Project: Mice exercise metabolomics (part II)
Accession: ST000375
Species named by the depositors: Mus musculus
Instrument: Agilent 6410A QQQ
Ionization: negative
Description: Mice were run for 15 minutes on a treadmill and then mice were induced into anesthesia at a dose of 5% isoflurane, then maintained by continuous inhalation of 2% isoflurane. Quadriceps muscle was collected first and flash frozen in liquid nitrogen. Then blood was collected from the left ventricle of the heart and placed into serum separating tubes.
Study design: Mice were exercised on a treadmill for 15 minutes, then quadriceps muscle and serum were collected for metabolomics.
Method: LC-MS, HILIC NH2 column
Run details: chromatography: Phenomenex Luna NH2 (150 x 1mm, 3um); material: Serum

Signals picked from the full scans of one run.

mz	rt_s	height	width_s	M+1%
885.552	231	8.8e5	20	52
327.234	231	2.6e5	16	23
329.249	231	8.1e4	16	23
310.128	231	4.2e4	38	-
507.298	231	4.5e3	21	-
307.264	233	1.5e4	16	24
295.265	233	4.1e3	16	-
283.265	234	3.1e5	16	19
883.534	236	6.0e4	17	51
871.537	236	4.7e3	17	50
305.248	237	3.1e4	15	21
881.519	237	2.4e4	15	53
303.234	238	1.5e5	13	22
281.250	239	6.6e5	13	19
861.550	239	4.0e4	13	49
857.519	239	3.4e4	12	52
859.532	240	1.7e4	12	43
461.311	240	5.5e3	13	29
377.235	240	4.8e3	13	28
301.218	241	2.7e4	14	24
837.549	241	2.5e4	13	44
269.249	241	1.6e4	15	21
835.534	243	3.3e4	14	47
833.519	243	1.8e4	14	43
279.234	246	3.4e5	15	19
367.107	246	2.9e4	15	-
267.234	247	9.4e3	14	18
366.110	247	6.3e3	16	-
435.296	247	4.5e3	16	40
807.503	248	4.0e3	17	46
255.235	249	8.7e5	15	16
351.222	249	1.0e4	16	24
809.519	249	8.8e3	15	41
368.112	249	3.9e3	16	-
277.219	250	2.1e4	16	20
399.116	254	6.6e3	25	24
253.219	256	8.8e4	16	18
297.245	256	4.5e3	25	29
241.219	259	1.5e4	18	18
157.039	263	5.5e3	38	-
131.068	265	1.2e4	48	-
509.289	267	4.2e3	22	36
88.042	268	1.6e5	61	4
227.203	269	3.4e4	19	18
261.133	269	8.0e3	49	13
130.066	272	2.1e5	62	-
239.130	272	7.3e3	20	-
342.136	276	7.0e3	83	-
112.053	277	5.5e3	63	-
172.991	280	4.9e3	17	15
291.169	285	1.8e4	37	-
299.090	286	1.8e4	85	-
473.186	287	5.0e3	72	-
283.115	290	9.9e4	84	12
472.180	290	2.3e4	69	-
444.220	293	4.0e3	33	-
436.166	294	1.3e4	89	19
452.141	294	6.3e3	88	18
179.059	297	1.7e4	49	-
199.172	297	6.8e3	23	-
116.074	299	2.2e4	40	-
387.168	299	8.4e3	41	-
239.080	302	4.4e3	27	-
114.059	305	1.6e4	36	-
316.121	312	4.0e3	37	-
152.047	314	9.7e3	56	-
165.078	317	5.4e3	30	-
248.976	319	5.9e3	83	-
164.075	323	4.6e4	31	-
293.180	323	2.0e4	21	20
203.086	323	1.9e4	25	-
141.021	330	4.8e3	89	-
148.048	333	1.6e4	39	9
171.143	338	9.9e3	32	13
154.951	340	6.2e3	113	-
315.259	346	4.5e3	17	23
283.112	348	5.7e3	27	-
139.010	351	8.9e3	11	-
1179.736	351	5.4e3	16	69
130.056	357	4.3e4	48	-
157.127	362	4.6e4	13	10
176.049	364	4.8e3	181	-
175.046	367	3.7e4	221	-
207.076	367	2.3e4	11	-
212.007	368	6.3e3	9	-
170.048	368	4.7e3	43	-
170.050	369	4.2e3	15	-
193.061	369	4.1e3	11	-
872.639	370	6.5e3	19	60
248.977	370	6.4e3	62	-
124.995	370	4.4e3	11	-
135.035	371	2.0e4	36	-
124.997	371	6.0e3	7	-
208.074	373	3.9e3	222	-
862.559	374	4.1e3	16	58
878.498	377	5.7e3	12	59
844.607	377	4.9e3	14	51
882.528	378	2.1e4	12	49
848.546	378	9.0e3	14	55
599.322	379	2.0e4	13	31
880.514	380	2.4e4	12	54
818.536	382	4.0e3	16	62
143.110	386	1.4e4	17	12
856.512	387	1.8e4	19	53
854.498	387	4.1e3	20	60
834.532	388	6.4e5	15	50
858.525	390	5.7e3	21	44
619.292	392	1.0e4	14	38
832.514	394	2.4e4	12	51
820.516	394	9.2e3	11	48
201.117	394	6.5e3	11	16
810.530	395	4.7e4	11	47
812.545	396	2.8e4	10	45
171.106	396	8.3e3	11	-
129.058	396	6.0e3	17	-
830.498	397	8.7e3	11	52
806.499	399	8.6e4	10	49
828.482	399	5.2e3	12	57
788.546	401	1.1e5	11	45
786.531	403	4.6e4	11	48
782.499	404	3.9e3	13	50
848.546	407	1.7e4	9	51
145.091	408	1.1e4	9	9
129.096	410	8.1e3	19	-
285.105	410	6.4e3	86	-
760.515	411	7.9e3	11	50
61.991	417	5.1e3	54	-
129.094	420	3.9e3	46	-
173.095	422	4.0e3	10	-
173.099	424	4.4e3	10	-
141.020	425	5.3e3	91	-
182.016	430	1.6e4	13	7
172.961	433	1.2e4	104	-
154.950	435	7.3e3	49	-
115.079	438	6.2e3	21	11
283.266	442	6.4e3	75	-
193.058	443	4.6e3	155	16
267.077	445	2.7e4	34	14
180.069	453	7.5e4	22	11
202.052	454	7.1e3	23	14
171.104	456	4.3e3	16	-
171.041	458	3.9e3	17	-
242.178	461	1.9e4	16	17
418.002	466	4.6e3	11	15
273.002	467	4.3e3	20	-
543.015	468	4.5e3	11	20
286.979	469	7.3e3	19	9
271.005	470	4.1e4	22	8
521.033	472	1.8e4	27	16
771.062	472	1.3e4	52	-
628.176	473	1.1e4	27	-
646.047	473	6.6e3	54	21
896.077	476	1.3e4	49	28
1021.092	476	9.2e3	45	33
1148.105	478	4.0e3	43	34
1023.089	479	4.4e3	46	-
1198.621	485	4.7e3	34	-
1063.615	490	9.2e3	24	-
1189.629	490	4.5e3	24	-
625.067	491	1.2e4	33	-
1128.122	491	6.2e3	27	30
999.111	492	5.9e4	28	-
1125.125	492	3.4e4	24	-
1187.132	492	1.1e4	24	110
1136.114	492	4.2e3	35	56
249.022	493	2.3e5	27	7
874.096	493	1.4e5	29	27
749.081	493	1.2e5	29	20
1001.108	493	2.6e4	29	30
626.063	493	1.7e4	32	19
117.056	493	9.1e3	9	-
936.601	493	6.9e3	22	92
1064.114	493	4.6e3	23	66
124.007	494	2.7e6	29	3
499.051	494	1.7e5	33	14
624.066	494	6.8e4	31	-
1124.125	495	6.2e4	24	-
1126.123	495	3.2e4	25	33
1187.630	495	2.0e4	23	56
1000.112	495	1.9e4	28	-
1061.617	495	1.7e4	24	65
1186.632	495	1.7e4	24	-
374.037	495	1.6e4	35	13
1124.624	495	1.2e4	23	98
79.958	496	1.7e4	29	-
937.103	496	4.1e3	22	153
1146.107	504	7.6e3	44	-
773.049	507	4.8e3	15	-
174.088	509	5.0e3	25	-
537.006	509	4.8e3	22	-
273.001	509	4.4e3	27	-
772.052	509	4.2e3	12	-
118.051	511	9.2e3	22	-
131.082	512	6.4e3	23	-
271.003	513	4.1e4	22	-
166.018	514	8.5e3	13	-
771.477	514	7.7e3	28	99
286.978	514	7.2e3	30	-
543.015	518	4.7e3	19	18
418.001	521	5.2e3	18	10
